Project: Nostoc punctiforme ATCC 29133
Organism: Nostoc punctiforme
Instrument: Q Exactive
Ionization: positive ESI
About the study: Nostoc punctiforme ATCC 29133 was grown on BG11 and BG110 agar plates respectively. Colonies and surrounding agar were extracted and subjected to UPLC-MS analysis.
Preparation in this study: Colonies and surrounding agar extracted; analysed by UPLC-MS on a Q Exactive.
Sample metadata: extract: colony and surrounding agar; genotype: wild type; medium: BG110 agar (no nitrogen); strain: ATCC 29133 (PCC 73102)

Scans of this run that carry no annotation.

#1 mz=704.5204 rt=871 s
55.0550 161
57.0706 553
67.0549 447
69.0705 566
71.0862 555
81.0704 833
83.0860 627
85.1016 349
93.0703 213
95.0859 1000
97.1015 426
104.1073 232
107.0858 144
109.1013 487
111.1169 123
121.1013 293
123.1168 198
135.1168 298
149.1322 151
184.0730 626
294.2790 136
563.5033 168

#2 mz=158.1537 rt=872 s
57.0706 70
59.0498 10
102.0916 332
103.0947 16
116.1069 15
158.1536 1000

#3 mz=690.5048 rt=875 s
55.0549 157
57.0706 722
67.0548 434
69.0705 557
71.0861 708
81.0703 757
83.0859 601
85.1016 476
93.0703 155
95.0858 1000
97.1015 428
104.1072 209
107.0858 134
109.1013 479
111.1169 166
121.1012 295
123.1168 281
135.1166 245
137.1321 145
184.0732 96
280.2628 125
549.4866 126

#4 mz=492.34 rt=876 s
104.1072 1000
109.1012 24
116.1071 39
124.9997 56
155.0099 57
168.0782 20
184.0729 181
320.3302 556
321.3334 149
338.3406 245
339.2868 30
339.3435 66
353.3043 20
418.3075 49
474.3310 45

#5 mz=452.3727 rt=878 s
60.0451 433
67.0549 53
69.0705 27
81.0703 77
83.0859 21
88.0397 161
95.0858 88
106.0500 1000
107.0534 30
109.1014 43
123.1171 21

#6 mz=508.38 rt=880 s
124.9997 284
184.0730 1000
185.0770 43
447.2742 41
508.3748 247

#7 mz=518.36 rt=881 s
146.9815 46
155.0100 41
299.0604 23
346.3452 43
348.3614 860
364.3568 32
366.3720 398
445.2684 49
446.3371 82
457.2688 26
459.2833 1000
460.2867 274
461.2917 21
473.3000 33
502.3640 73

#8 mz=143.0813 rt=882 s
56.9656 24
58.0659 21
59.0611 133
60.0451 121
70.0131 34
79.0184 276
83.0861 22
84.0448 60
85.0401 619
88.0236 217
97.1014 32
98.0603 34
100.0760 336
101.0712 1000
102.0669 28
102.0746 45
121.9663 33
143.0811 93

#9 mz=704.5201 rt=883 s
55.0550 192
57.0706 600
67.0548 473
69.0705 572
71.0862 620
81.0704 753
83.0860 687
85.1016 388
93.0703 171
95.0859 1000
97.1015 432
104.1073 170
107.0857 159
109.1013 492
111.1169 130
121.1012 311
123.1169 196
135.1166 251
149.1322 143
184.0729 582
294.2786 134
563.5024 144

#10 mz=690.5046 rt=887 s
55.0550 194
57.0706 702
67.0548 446
69.0705 580
71.0861 802
81.0703 840
83.0860 615
85.1016 444
93.0702 170
95.0859 1000
97.1015 468
104.1072 166
109.1013 563
111.1169 156
121.1011 329
123.1168 280
135.1166 301
137.1323 155
149.1322 125
237.2206 112
280.2631 136
549.4871 168

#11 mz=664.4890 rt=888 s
55.0549 114
57.0706 899
67.0548 269
69.0705 353
71.0861 968
73.0289 130
81.0703 620
83.0859 398
85.1016 611
95.0858 1000
97.1015 274
104.1071 166
109.1013 503
111.1168 126
123.1168 252
137.1321 123
211.2049 110
254.2464 141
439.2036 89
445.2679 88
523.4717 166
524.4738 78

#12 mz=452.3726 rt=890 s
60.0451 428
67.0549 59
69.0706 27
81.0703 79
83.0860 32
88.0397 142
95.0859 89
97.1014 23
106.0501 1000
107.0534 28
109.1014 43
123.1168 24

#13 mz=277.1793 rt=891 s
57.0706 112
107.9671 61
149.0230 646
179.1065 67
235.1686 1000
236.1720 181
277.1790 349

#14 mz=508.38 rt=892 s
124.9998 284
184.0729 1000
185.0762 45
447.2718 24
490.3651 22
508.3745 231

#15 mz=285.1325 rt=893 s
57.0706 40
69.0705 48
71.0498 242
71.0861 37
81.0704 47
83.0496 150
83.0860 49
89.0601 46
95.0859 53
97.1015 34
101.0600 119
104.1073 43
107.0493 1000
108.0525 74
113.0598 111
119.0702 49
121.0650 38
149.0596 27
159.0802 44
161.0808 28
267.1218 154
268.1252 30

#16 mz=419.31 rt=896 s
149.0231 1000
150.0265 96
167.0338 39

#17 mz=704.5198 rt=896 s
55.0550 169
57.0706 538
67.0548 419
69.0705 519
71.0861 560
81.0703 723
83.0859 555
85.1015 347
93.0702 180
95.0858 1000
97.1015 361
104.1071 118
107.0856 142
109.1012 463
111.1170 100
121.1012 288
123.1168 197
135.1166 271
149.1320 124
184.0729 561
294.2782 155
563.5006 140

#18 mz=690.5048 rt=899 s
55.0550 193
57.0706 696
67.0549 419
69.0705 595
71.0862 745
81.0704 769
83.0860 629
85.1016 485
93.0703 166
95.0859 1000
97.1015 438
104.1072 115
107.0857 115
109.1013 527
111.1169 159
121.1012 313
123.1169 289
135.1167 284
137.1323 148
149.1322 119
280.2627 104
549.4871 156

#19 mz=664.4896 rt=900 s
55.0550 90
57.0706 933
67.0548 333
69.0705 382
71.0861 893
73.0290 146
81.0703 645
83.0859 355
85.1015 622
95.0858 1000
96.0892 86
97.1014 286
104.1071 111
109.1013 521
111.1169 151
123.1168 277
137.1320 97
211.2049 92
254.2468 145
439.2010 106
495.2649 86
523.4716 153

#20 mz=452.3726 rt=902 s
60.0450 436
67.0548 57
69.0704 26
81.0703 82
83.0859 24
88.0397 170
95.0859 89
106.0500 1000
107.0534 29
109.1013 45
123.1170 21

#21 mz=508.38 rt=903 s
124.9997 265
184.0730 1000
185.0763 39
508.3745 234

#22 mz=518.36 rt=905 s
146.9815 45
155.0102 49
346.3459 79
347.3494 24
348.3615 977
364.3567 54
366.3721 446
445.2687 45
446.3379 96
457.2666 23
459.2836 1000
460.2868 273
461.2916 21
471.2830 20
473.2992 24
502.3648 96
518.3571 21

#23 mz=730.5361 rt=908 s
55.0550 175
57.0706 156
67.0548 387
69.0705 580
71.0862 144
81.0704 604
83.0860 523
85.1016 97
86.0968 122
93.0703 181
95.0859 786
97.1015 409
104.1073 131
107.0856 156
109.1013 380
111.1168 124
121.1012 311
123.1169 124
135.1167 323
149.1321 156
184.0730 1000
589.5178 86

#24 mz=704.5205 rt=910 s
55.0550 183
57.0706 563
67.0549 442
69.0705 576
71.0862 584
81.0704 730
83.0860 583
85.1016 368
93.0703 190
95.0859 1000
97.1015 399
107.0858 148
109.1014 466
111.1170 106
121.1012 293
123.1168 188
135.1167 231
137.1323 127
149.1324 118
184.0729 517
294.2786 139
563.5013 142

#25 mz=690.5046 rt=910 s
55.0550 151
57.0706 675
67.0549 417
69.0705 535
71.0862 704
81.0704 753
83.0860 616
85.1016 535
93.0703 167
95.0859 1000
97.1015 430
104.1072 103
107.0860 110
109.1013 493
111.1170 181
121.1012 340
123.1168 299
135.1168 224
137.1324 142
149.1322 102
280.2628 120
549.4866 144

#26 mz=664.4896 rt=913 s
55.0550 89
57.0706 778
67.0549 276
69.0705 354
71.0862 841
73.0290 114
81.0704 588
83.0860 348
85.1016 557
95.0859 1000
96.0892 82
97.1016 287
104.1073 113
109.1014 442
111.1170 138
123.1168 255
137.1324 107
211.2054 128
254.2471 132
439.2017 91
495.2650 87
523.4723 111

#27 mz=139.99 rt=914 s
74.0970 36
81.0703 29
83.0496 22
95.0858 48
98.0716 38
98.9845 613
99.0918 26
100.0759 1000
116.9720 36
116.9948 28
122.0711 27
138.1021 94

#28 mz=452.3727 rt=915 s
60.0451 455
67.0549 67
69.0705 30
81.0704 87
83.0861 24
88.0397 171
95.0859 96
106.0501 1000
107.0534 26
109.1013 40
123.1168 25

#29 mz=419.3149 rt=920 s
57.0706 307
71.0862 713
72.0895 33
85.1017 339
86.1051 25
109.1016 26
149.0231 1000
150.0264 80
167.0340 29

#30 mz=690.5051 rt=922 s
55.0550 203
57.0706 688
67.0549 446
69.0706 584
71.0862 721
81.0704 757
83.0860 635
85.1017 517
93.0703 178
95.0859 1000
97.1016 409
104.1073 90
107.0857 140
109.1014 525
111.1169 194
121.1012 325
123.1169 252
135.1167 287
137.1323 156
149.1325 110
280.2632 126
549.4871 152
